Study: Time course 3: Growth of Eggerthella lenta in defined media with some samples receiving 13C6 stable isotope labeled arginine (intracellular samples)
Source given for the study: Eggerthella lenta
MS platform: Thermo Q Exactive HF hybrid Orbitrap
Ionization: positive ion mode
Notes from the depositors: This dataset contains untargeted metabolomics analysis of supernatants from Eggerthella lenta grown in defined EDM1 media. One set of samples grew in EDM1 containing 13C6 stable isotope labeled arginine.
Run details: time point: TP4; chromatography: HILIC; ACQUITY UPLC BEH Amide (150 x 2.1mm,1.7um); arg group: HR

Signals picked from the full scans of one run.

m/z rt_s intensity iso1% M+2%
182.1458 567 1.3e6 - -
74.0789 567 1.0e6 - -
130.0864 571 4.7e6 6 -
147.1129 572 1.5e7 6 -
84.0809 572 1.1e6 9 -
121.0874 572 3.5e6 - -
120.0836 573 8.2e5 - -
100.0758 574 2.1e6 - -
138.1140 575 1.4e8 - -
116.0707 575 7.6e6 6 1
137.1109 575 6.0e6 - -
74.0786 575 4.3e6 - -
120.0843 575 4.0e6 - -
115.0867 575 2.3e6 6 -
275.2209 575 1.1e6 - -
139.1111 575 9.8e5 - -
121.0874 575 9.3e7 0 -
120.1035 575 2.8e7 - -
119.1002 575 1.2e6 - -
74.0786 576 3.8e6 - -
214.1018 576 1.2e6 10 -
214.0993 578 1.2e6 - -
184.9856 581 7.5e5 7 40
158.0271 582 7.3e6 - -
77.0389 582 7.4e5 - -
116.0708 583 1.6e6 - -
77.0389 584 7.5e5 - -
116.0707 587 1.3e6 - -
77.0389 587 7.4e5 - -
158.0271 593 7.1e6 - -
181.1392 594 1.5e7 - -
241.0314 594 1.4e7 6 9
138.1141 594 3.1e6 - -
121.0875 594 2.1e6 - -
116.0707 594 1.6e6 - -
156.0770 594 1.5e6 6 -
175.1192 594 1.3e6 - -
115.0867 594 8.8e5 - -
77.0389 597 8.3e5 - -
214.0849 599 2.1e6 - -
158.0271 601 7.5e6 - -
116.0708 605 1.3e6 - -
115.0867 605 7.7e5 - -
214.0849 609 2.0e6 - -
115.0867 610 7.6e5 - -
116.0707 610 1.2e6 - -
158.0271 614 8.2e6 - -
77.0389 614 9.3e5 7 -
100.0759 615 2.0e6 - -
214.1016 616 1.3e6 10 -
214.1005 616 1.2e6 11 -
115.0867 618 7.3e5 - -
77.0389 619 7.9e5 7 -
158.0271 621 8.0e6 - -
116.0708 622 1.2e6 - -
214.0850 623 2.6e6 - -
116.0707 627 1.2e6 - -
84.9598 632 1.1e6 - -
125.9864 633 1.4e6 - -
158.0271 633 8.3e6 - -
84.9598 634 1.1e6 - -
214.0849 635 2.3e6 - -
115.0867 635 8.2e5 - -
77.0389 637 9.0e5 - -
72.0809 639 7.9e5 - -
84.9598 641 1.1e6 - -
77.0389 643 8.8e5 - -
116.0708 645 1.2e6 - -
84.9598 646 9.1e5 - -
115.0868 648 9.7e5 - -
115.0867 652 8.3e5 - -
158.0271 653 8.2e6 - -
214.1015 653 1.1e6 - -
77.0389 653 9.0e5 - -
214.0850 659 2.7e6 - -
100.0759 659 2.3e6 7 -
116.0707 660 1.2e6 - -
214.0803 662 1.7e6 - -
115.0867 663 9.3e5 - -
77.0389 667 9.2e5 - -
158.0271 670 8.8e6 - -
116.0707 672 1.3e6 - -
115.0867 672 1.1e6 - -
72.0809 672 8.3e5 - -
77.0389 675 9.0e5 7 -
72.0809 684 8.1e5 - -
214.0850 688 2.1e6 - -
115.0868 688 1.0e6 - -
158.0272 688 8.2e6 - -
77.0389 688 9.0e5 6 -
115.0868 690 1.0e6 - -
100.0759 692 2.8e6 - -
115.0868 696 1.0e6 - -
72.0809 696 8.4e5 - -
95.0493 696 7.5e5 - -
158.0271 700 8.7e6 - -
115.0868 700 1.1e6 - -
72.0809 700 8.9e5 - -
214.0803 705 1.6e6 6 -
115.0869 706 1.0e6 - -
77.0389 707 9.3e5 7 -
77.0389 711 9.3e5 - -
77.0389 716 9.2e5 - -
77.0389 721 9.5e5 - -
